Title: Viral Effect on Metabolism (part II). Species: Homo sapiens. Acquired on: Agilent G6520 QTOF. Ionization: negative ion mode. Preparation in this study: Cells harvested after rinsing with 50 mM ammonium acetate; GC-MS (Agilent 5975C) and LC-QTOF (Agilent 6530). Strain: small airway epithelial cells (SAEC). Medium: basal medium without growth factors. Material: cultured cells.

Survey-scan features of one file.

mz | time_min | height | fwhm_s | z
162.017 | 8.94 | 1.0e3 | 10 | -
341.030 | 8.94 | 9.8e2 | 14 | -
635.354 | 8.98 | 1.3e3 | 71 | -
136.891 | 8.98 | 1.1e3 | 76 | -
536.171 | 8.98 | 1.0e3 | 37 | -
502.248 | 8.98 | 1.0e3 | 46 | -
225.079 | 8.99 | 1.7e3 | 15 | -
276.049 | 9.01 | 2.6e3 | 44 | -
316.063 | 9.01 | 2.2e3 | 47 | -
208.935 | 9.01 | 2.0e3 | 33 | -
365.030 | 9.01 | 1.2e3 | 33 | -
661.370 | 9.01 | 1.2e3 | 64 | -
472.247 | 9.01 | 1.1e3 | 63 | -
489.271 | 9.01 | 1.0e3 | 40 | -
332.058 | 9.01 | 9.2e2 | 6 | -
298.990 | 9.03 | 2.1e3 | 22 | 1
271.977 | 9.03 | 1.5e3 | 20 | -
663.350 | 9.03 | 1.0e3 | 63 | -
347.086 | 9.04 | 1.8e3 | 45 | -
192.029 | 9.04 | 1.1e3 | 13 | -
468.240 | 9.04 | 9.8e2 | 55 | -
229.030 | 9.06 | 9.8e2 | 40 | -
327.017 | 9.08 | 9.8e2 | 10 | -
247.182 | 9.08 | 9.2e2 | 28 | -
388.131 | 9.09 | 1.6e3 | 64 | -
152.883 | 9.09 | 1.5e3 | 30 | -
172.830 | 9.09 | 1.2e3 | 35 | -
307.009 | 9.09 | 9.9e2 | 13 | -
223.017 | 9.09 | 9.8e2 | 18 | -
487.279 | 9.11 | 1.8e3 | 59 | -
330.918 | 9.11 | 1.2e3 | 25 | -
195.035 | 9.11 | 1.2e3 | 21 | -
192.998 | 9.13 | 1.9e3 | 57 | -
195.032 | 9.13 | 1.5e3 | 30 | -
287.988 | 9.13 | 1.1e3 | 33 | -
423.091 | 9.13 | 1.0e3 | 31 | 1
161.996 | 9.14 | 1.4e3 | 4 | -
192.034 | 9.14 | 1.1e3 | 7 | -
269.979 | 9.16 | 2.8e3 | 30 | -
199.804 | 9.16 | 2.0e3 | 70 | -
413.095 | 9.16 | 1.9e3 | 12 | -
268.800 | 9.16 | 1.8e3 | 18 | -
258.920 | 9.16 | 1.7e3 | 37 | -
271.981 | 9.16 | 1.6e3 | 16 | -
266.803 | 9.16 | 1.2e3 | 17 | -
265.150 | 9.16 | 1.1e3 | 9 | -
189.044 | 9.18 | 2.6e3 | 39 | -
94.925 | 9.18 | 2.3e3 | 47 | -
113.035 | 9.18 | 1.8e3 | 39 | -
271.986 | 9.18 | 1.4e3 | 17 | -
277.052 | 9.18 | 1.4e3 | 32 | -
329.934 | 9.18 | 9.1e2 | 14 | -
150.886 | 9.19 | 1.5e3 | 28 | -
270.797 | 9.19 | 1.2e3 | 20 | -
318.060 | 9.19 | 1.1e3 | 16 | -
304.099 | 9.19 | 1.0e3 | 29 | -
502.249 | 9.19 | 9.9e2 | 27 | -
148.989 | 9.21 | 1.8e3 | 38 | -
331.099 | 9.21 | 1.4e3 | 17 | -
209.070 | 9.23 | 1.4e3 | 32 | -
271.156 | 9.23 | 1.1e3 | 37 | -
137.035 | 9.24 | 2.2e3 | 40 | -
428.938 | 9.24 | 1.8e3 | 21 | -
413.104 | 9.24 | 1.6e3 | 11 | -
192.030 | 9.24 | 1.2e3 | 9 | -
463.105 | 9.24 | 9.2e2 | 12 | -
225.082 | 9.24 | 9.2e2 | 9 | -
426.940 | 9.26 | 1.8e3 | 18 | -
472.920 | 9.26 | 1.5e3 | 18 | -
430.961 | 9.26 | 1.1e3 | 16 | -
468.925 | 9.28 | 2.0e3 | 21 | -
323.096 | 9.28 | 1.6e3 | 64 | -
486.896 | 9.28 | 1.4e3 | 15 | -
114.024 | 9.29 | 2.7e3 | 52 | -
370.979 | 9.29 | 2.2e3 | 23 | -
474.108 | 9.29 | 1.7e3 | 10 | -
444.969 | 9.29 | 9.6e2 | 9 | -
372.977 | 9.29 | 9.4e2 | 22 | -
134.894 | 9.31 | 2.8e3 | 74 | -
414.962 | 9.31 | 2.1e3 | 24 | -
194.991 | 9.31 | 1.5e3 | 42 | -
687.021 | 9.31 | 1.2e3 | 19 | -
530.059 | 9.31 | 1.0e3 | 14 | -
472.100 | 9.33 | 2.4e3 | 17 | 1
671.046 | 9.33 | 2.4e3 | 24 | 1
325.183 | 9.33 | 2.2e3 | 6 | -
311.169 | 9.33 | 2.0e3 | 30 | -
883.000 | 9.33 | 2.0e3 | 6 | -
969.003 | 9.33 | 1.9e3 | 10 | -
339.200 | 9.33 | 1.4e3 | 22 | -
605.997 | 9.33 | 1.4e3 | 43 | -
691.977 | 9.33 | 1.3e3 | 44 | -
731.000 | 9.33 | 1.2e3 | 21 | -
855.979 | 9.33 | 1.2e3 | 12 | -
867.001 | 9.33 | 1.1e3 | 17 | -
866.004 | 9.33 | 9.9e2 | 18 | -
347.009 | 9.33 | 9.1e2 | 12 | -
420.092 | 9.34 | 1.7e3 | 23 | -
689.017 | 9.34 | 1.5e3 | 20 | -
415.144 | 9.34 | 1.1e3 | 37 | -
